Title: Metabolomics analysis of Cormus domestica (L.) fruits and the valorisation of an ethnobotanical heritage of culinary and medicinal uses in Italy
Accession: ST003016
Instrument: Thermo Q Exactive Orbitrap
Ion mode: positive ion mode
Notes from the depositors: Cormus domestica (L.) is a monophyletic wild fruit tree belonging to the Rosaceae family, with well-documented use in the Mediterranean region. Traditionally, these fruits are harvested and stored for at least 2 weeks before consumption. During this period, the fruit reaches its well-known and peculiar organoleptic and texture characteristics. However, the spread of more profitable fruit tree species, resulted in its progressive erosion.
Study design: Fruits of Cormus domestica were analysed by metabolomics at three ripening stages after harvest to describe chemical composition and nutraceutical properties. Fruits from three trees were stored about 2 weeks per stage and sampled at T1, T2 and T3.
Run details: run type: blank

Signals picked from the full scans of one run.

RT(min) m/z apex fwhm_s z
7.64 395.1675 2.5e6 3 1
7.65 145.0494 2.6e6 4 -
7.65 184.0896 3.2e5 320 -
7.66 275.1616 6.0e5 8 -
7.67 139.9878 4.0e5 131 -
7.67 245.1746 2.8e5 3 -
7.67 309.1307 2.9e5 3 -
7.69 145.0494 2.5e6 2 -
7.69 115.0389 5.3e5 18 -
7.69 257.1720 4.7e5 3 -
7.71 151.1480 3.7e5 3 -
7.71 237.1458 1.3e6 4 -
7.71 229.1797 2.8e5 5 -
7.72 186.2215 1.0e6 3 -
7.73 313.1620 5.9e5 4 -
7.73 331.1514 4.4e5 3 -
7.74 145.0494 2.4e6 5 -
7.74 233.1510 1.7e6 3 1
7.74 207.1351 3.4e5 5 -
7.75 263.1616 1.2e6 4 -
7.75 193.1586 5.7e5 4 -
7.76 267.1565 6.4e5 4 -
7.77 219.1352 3.6e5 4 -
7.77 315.1565 4.7e5 3 -
7.77 310.2009 3.0e5 3 -
7.78 241.1407 2.4e6 4 1
7.78 261.1460 9.0e5 7 -
7.78 247.1302 7.7e5 3 -
7.78 195.1742 5.3e5 3 -
7.78 115.0387 5.0e5 2 -
7.78 173.1171 3.2e5 6 -
7.79 223.1691 2.1e6 4 1
7.79 205.1585 8.0e5 4 -
7.79 237.1846 5.8e5 4 -
7.79 177.1636 5.4e5 3 -
7.79 221.1145 4.5e5 4 -
7.79 193.1194 4.1e5 4 -
7.80 172.2058 7.0e5 4 -
7.80 325.1620 2.7e5 10 -
7.81 277.1773 1.0e6 5 -
7.81 245.1510 9.6e5 3 -
7.82 255.1953 4.8e5 5 -
7.82 555.1836 3.0e5 3 -
7.82 149.0071 2.7e5 6 -
7.83 247.1667 4.5e5 4 -
7.83 534.2543 3.0e5 2 -
7.83 189.1636 3.0e5 3 -
7.83 207.1742 4.9e5 4 -
7.84 197.1647 5.6e5 3 -
7.84 272.1855 5.2e5 3 -
7.84 143.0347 4.9e5 5 -
7.84 252.1569 3.3e5 3 -
7.85 277.1410 2.2e6 3 1
7.85 255.1589 1.5e6 3 1
7.85 301.1044 3.5e5 4 -
7.85 149.0180 2.7e5 9 -
7.86 145.0494 2.5e6 5 -
7.86 172.1694 5.4e5 4 -
7.86 256.0459 2.0e6 3 1
7.86 273.1096 3.3e5 3 -
7.87 149.0229 4.8e5 1 -
7.87 329.0783 4.5e5 3 -
7.87 291.1566 4.5e5 14 -
7.87 307.0963 4.5e5 3 -
7.87 279.1930 3.9e5 3 -
7.87 229.0680 3.2e5 12 -
7.87 127.0750 3.1e5 2 -
7.87 283.1515 3.0e5 18 -
7.87 321.1437 3.1e5 3 -
7.88 183.1379 4.8e5 5 -
7.88 231.1589 4.4e5 4 -
7.90 127.0746 2.7e5 3 -
7.91 289.1773 7.2e5 3 -
7.92 127.9792 2.5e6 218 -
7.92 226.1799 1.8e6 3 1
7.92 139.0544 1.7e6 287 -
7.92 160.0054 1.3e6 185 -
7.92 245.1511 1.0e6 3 -
7.92 244.1906 2.5e6 3 1
7.92 145.0494 2.4e6 2 -
7.92 74.0599 8.9e5 232 -
7.92 298.2040 4.0e5 3 -
7.93 297.1961 1.9e6 4 1
7.93 299.2122 4.9e5 3 -
7.93 298.1261 4.8e5 3 -
7.93 187.1803 1.0e6 3 -
7.94 209.1622 3.8e5 3 -
7.95 249.1847 1.5e6 3 1
7.95 143.0336 5.1e5 15 -
7.95 127.0747 2.7e5 5 -
7.95 271.1667 1.0e6 3 1
7.95 183.9884 4.8e5 4 -
7.95 229.1797 4.3e5 6 -
7.96 228.2320 9.7e5 4 -
7.96 107.9597 3.5e5 242 -
7.97 184.9770 4.2e5 241 -
7.97 145.0494 2.4e6 4 -
7.97 240.0509 1.8e6 4 -
7.98 269.1722 5.8e5 3 -
7.98 273.1459 3.1e5 3 -
